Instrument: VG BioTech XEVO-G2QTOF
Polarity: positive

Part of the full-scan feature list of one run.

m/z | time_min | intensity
130.970 | 3.94 | 3.5e2
363.142 | 3.95 | 7.5e2
163.133 | 3.95 | 8.8e2
370.254 | 3.95 | 3.8e2
465.111 | 3.95 | 5.1e2
224.163 | 3.96 | 4.3e2
133.100 | 3.96 | 3.7e2
370.239 | 3.96 | 4.2e2
363.137 | 3.96 | 5.7e2
932.238 | 3.97 | 3.8e2
370.245 | 3.97 | 5.0e2
253.141 | 3.97 | 4.8e2
191.141 | 3.97 | 4.0e2
627.184 | 3.97 | 3.9e2
209.153 | 3.97 | 3.8e2
916.249 | 3.97 | 3.6e2
207.139 | 3.97 | 4.0e2
433.112 | 3.98 | 8.3e2
207.134 | 3.98 | 4.1e2
111.017 | 3.98 | 4.8e2
503.188 | 3.98 | 4.1e2
581.136 | 3.98 | 3.5e2
128.950 | 3.98 | 3.4e2
343.077 | 3.98 | 4.6e2
650.216 | 3.98 | 3.3e2
206.077 | 4.00 | 3.4e2
110.019 | 4.00 | 5.0e2
503.186 | 4.00 | 3.6e2
209.153 | 4.01 | 4.0e2
130.965 | 4.01 | 4.6e2
186.954 | 4.01 | 3.8e2
355.102 | 4.01 | 5.2e2
206.082 | 4.01 | 3.4e2
111.020 | 4.02 | 5.6e2
652.226 | 4.02 | 3.7e2
355.098 | 4.03 | 4.7e2
374.139 | 4.03 | 3.9e2
343.078 | 4.03 | 3.4e2
343.084 | 4.03 | 6.8e2
582.160 | 4.04 | 6.4e2
777.255 | 4.04 | 4.5e2
147.041 | 4.04 | 4.1e2
465.098 | 4.04 | 3.5e2
147.046 | 4.05 | 3.8e2
374.140 | 4.05 | 4.1e2
450.106 | 4.06 | 4.3e2
130.965 | 4.06 | 3.9e2
128.951 | 4.06 | 3.3e2
182.192 | 4.07 | 9.9e2
581.159 | 4.07 | 4.0e2
301.033 | 4.07 | 6.7e2
272.541 | 4.07 | 4.7e2
169.975 | 4.07 | 3.4e2
227.178 | 4.08 | 5.4e2
182.189 | 4.08 | 9.3e2
289.072 | 4.08 | 6.2e2
503.064 | 4.09 | 5.8e2
209.155 | 4.09 | 3.9e2
289.065 | 4.09 | 5.1e2
163.035 | 4.09 | 4.3e2
898.194 | 4.09 | 8.9e2
452.111 | 4.10 | 8.4e2
452.129 | 4.10 | 4.9e2
191.143 | 4.11 | 4.3e2
448.098 | 4.11 | 6.6e2
285.036 | 4.11 | 5.6e2
899.213 | 4.11 | 8.5e2
447.089 | 4.12 | 6.1e2
110.019 | 4.12 | 5.4e2
163.039 | 4.12 | 4.1e2
950.111 | 4.12 | 4.1e2
304.047 | 4.12 | 5.1e2
182.985 | 4.12 | 3.4e2
447.093 | 4.13 | 6.4e2
130.964 | 4.13 | 4.2e2
452.106 | 4.13 | 7.2e2
950.138 | 4.13 | 3.8e2
544.059 | 4.14 | 4.0e2
285.040 | 4.14 | 4.9e2
448.092 | 4.14 | 7.4e2
449.054 | 4.14 | 5.8e2
898.189 | 4.15 | 6.9e2
643.174 | 4.15 | 8.6e2
447.096 | 4.16 | 3.9e2
285.035 | 4.16 | 4.4e2
625.163 | 4.16 | 6.2e2
671.157 | 4.19 | 4.4e2
315.137 | 4.19 | 4.3e2
653.155 | 4.19 | 3.7e2
835.301 | 4.19 | 3.8e2
595.204 | 4.20 | 4.7e2
595.190 | 4.20 | 4.0e2
451.110 | 4.21 | 6.8e2
499.204 | 4.22 | 3.4e2
130.965 | 4.22 | 4.7e2
450.123 | 4.23 | 9.1e2
169.976 | 4.23 | 3.6e2
666.198 | 4.23 | 3.4e2
625.164 | 4.23 | 6.4e2
509.181 | 4.23 | 3.7e2
835.289 | 4.24 | 4.5e2
582.209 | 4.24 | 6.7e2
451.108 | 4.24 | 3.7e2
527.195 | 4.24 | 6.9e2
325.109 | 4.24 | 3.4e2
303.055 | 4.25 | 6.7e2
163.039 | 4.25 | 7.6e2
371.149 | 4.25 | 3.8e2
706.240 | 4.25 | 3.6e2
705.228 | 4.25 | 9.6e2
552.109 | 4.26 | 5.7e2
130.967 | 4.26 | 4.9e2
705.242 | 4.26 | 6.3e2
186.956 | 4.26 | 3.5e2
303.050 | 4.26 | 8.7e2
527.183 | 4.26 | 3.7e2
527.189 | 4.26 | 4.6e2
111.019 | 4.27 | 5.6e2
511.200 | 4.27 | 4.2e2
501.215 | 4.28 | 5.8e2
151.110 | 4.28 | 5.9e2
641.153 | 4.28 | 4.3e2
611.168 | 4.28 | 8.7e2
287.055 | 4.28 | 3.6e2
197.116 | 4.29 | 5.9e2
110.020 | 4.29 | 3.9e2
580.195 | 4.29 | 7.9e2
611.187 | 4.29 | 4.4e2
547.203 | 4.29 | 4.3e2
236.141 | 4.29 | 7.4e2
303.047 | 4.29 | 3.9e2
483.208 | 4.29 | 3.7e2
493.183 | 4.29 | 3.7e2
511.194 | 4.30 | 9.7e2
611.160 | 4.30 | 6.3e2
197.118 | 4.30 | 3.9e2
591.162 | 4.30 | 3.8e2
629.190 | 4.30 | 6.6e2
501.202 | 4.30 | 4.6e2
236.144 | 4.30 | 9.3e2
530.221 | 4.31 | 4.6e2
581.208 | 4.31 | 6.2e2
629.176 | 4.32 | 5.9e2
629.167 | 4.32 | 5.8e2
581.197 | 4.32 | 5.8e2
137.095 | 4.32 | 1.0e3
637.168 | 4.33 | 4.7e2
141.089 | 4.33 | 4.6e2
254.156 | 4.33 | 9.9e2
450.100 | 4.34 | 4.7e2
149.133 | 4.34 | 3.9e2
409.163 | 4.34 | 4.4e2
254.153 | 4.34 | 6.4e2
192.150 | 4.34 | 3.5e2
609.147 | 4.35 | 4.9e2
501.191 | 4.35 | 3.9e2
627.174 | 4.35 | 9.0e2
192.144 | 4.35 | 4.8e2
705.244 | 4.35 | 3.8e2
169.976 | 4.35 | 3.6e2
163.043 | 4.36 | 4.0e2
609.164 | 4.36 | 6.3e2
533.196 | 4.36 | 3.8e2
137.097 | 4.36 | 4.4e2
163.038 | 4.37 | 7.7e2
563.197 | 4.37 | 7.3e2
141.091 | 4.37 | 4.6e2
371.207 | 4.37 | 4.3e2
705.238 | 4.37 | 6.0e2
130.967 | 4.37 | 4.6e2
186.956 | 4.37 | 3.5e2
405.131 | 4.37 | 5.8e2
450.113 | 4.37 | 5.2e2
582.210 | 4.38 | 5.1e2
137.094 | 4.38 | 4.1e2
705.241 | 4.38 | 4.4e2
197.117 | 4.39 | 4.3e2
581.179 | 4.39 | 4.2e2
579.187 | 4.40 | 9.1e2
128.950 | 4.40 | 4.3e2
165.091 | 4.40 | 3.6e2
581.195 | 4.41 | 6.1e2
186.957 | 4.41 | 5.1e2
479.115 | 4.41 | 4.3e2
745.318 | 4.42 | 3.4e2
745.539 | 4.42 | 5.4e2
930.683 | 4.42 | 4.6e2
579.196 | 4.42 | 8.8e2
317.065 | 4.42 | 7.6e2
931.418 | 4.42 | 5.0e2
210.160 | 4.43 | 3.8e2
192.147 | 4.43 | 3.6e2
744.766 | 4.43 | 3.4e2
931.172 | 4.43 | 9.2e2
287.059 | 4.43 | 4.6e2
1018.414 | 4.43 | 3.3e2
745.338 | 4.43 | 8.8e2
744.553 | 4.43 | 4.7e2
479.125 | 4.43 | 4.9e2
930.891 | 4.43 | 4.0e2
